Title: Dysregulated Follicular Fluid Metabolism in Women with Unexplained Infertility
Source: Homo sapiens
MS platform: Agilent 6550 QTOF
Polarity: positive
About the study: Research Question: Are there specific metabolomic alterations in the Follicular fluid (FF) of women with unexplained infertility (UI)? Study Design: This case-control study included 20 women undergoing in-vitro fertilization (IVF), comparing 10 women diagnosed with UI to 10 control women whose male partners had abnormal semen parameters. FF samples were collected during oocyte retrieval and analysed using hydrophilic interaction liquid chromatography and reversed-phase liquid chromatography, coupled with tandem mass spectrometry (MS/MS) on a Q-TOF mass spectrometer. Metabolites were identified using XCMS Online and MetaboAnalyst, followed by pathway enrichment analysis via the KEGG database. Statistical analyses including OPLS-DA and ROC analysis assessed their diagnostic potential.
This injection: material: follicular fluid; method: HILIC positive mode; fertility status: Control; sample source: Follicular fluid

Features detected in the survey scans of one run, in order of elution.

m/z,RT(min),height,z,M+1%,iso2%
313.036,12.35,7.2e3,-,-,-
119.033,12.35,3.5e3,-,-,-
484.279,12.35,2.8e3,-,-,-
695.371,12.35,2.5e3,-,-,-
253.145,12.41,4.3e3,-,-,-
290.071,12.41,2.8e3,-,-,-
439.268,12.41,2.8e3,-,-,-
530.220,12.41,2.4e3,-,-,-
522.263,12.52,5.6e3,-,-,-
189.122,12.52,3.2e3,-,-,-
300.198,12.52,2.4e3,-,-,-
508.240,12.58,5.0e3,-,-,-
270.099,12.63,8.5e3,-,-,-
401.183,12.63,4.8e3,-,-,-
264.104,12.63,3.9e3,-,-,-
497.250,12.63,3.2e3,-,-,-
358.142,12.63,2.7e3,-,-,-
332.127,12.63,2.4e3,-,-,-
394.204,12.68,6.9e3,-,-,-
387.168,12.68,2.5e3,-,-,-
388.244,12.68,2.3e3,-,-,-
308.089,12.74,3.8e3,-,-,-
581.295,12.74,3.6e3,-,-,-
520.281,12.74,2.4e3,-,-,-
447.259,12.74,2.1e3,-,-,-
412.225,12.80,4.2e3,-,-,-
448.221,12.80,2.8e3,-,-,-
146.080,12.80,2.5e3,-,-,-
418.076,12.84,5.9e3,-,-,-
567.278,12.84,4.5e3,-,-,-
349.156,12.84,3.9e3,-,-,-
477.191,12.84,3.7e3,-,-,-
407.156,12.84,3.7e3,-,-,-
269.158,12.84,3.2e3,-,-,-
491.295,12.90,3.4e3,-,-,-
330.146,12.96,1.1e4,-,-,-
252.034,12.96,2.3e3,-,-,-
188.091,13.01,2.6e3,-,-,-
479.263,13.01,2.3e3,-,-,-
362.102,13.01,2.2e3,-,-,-
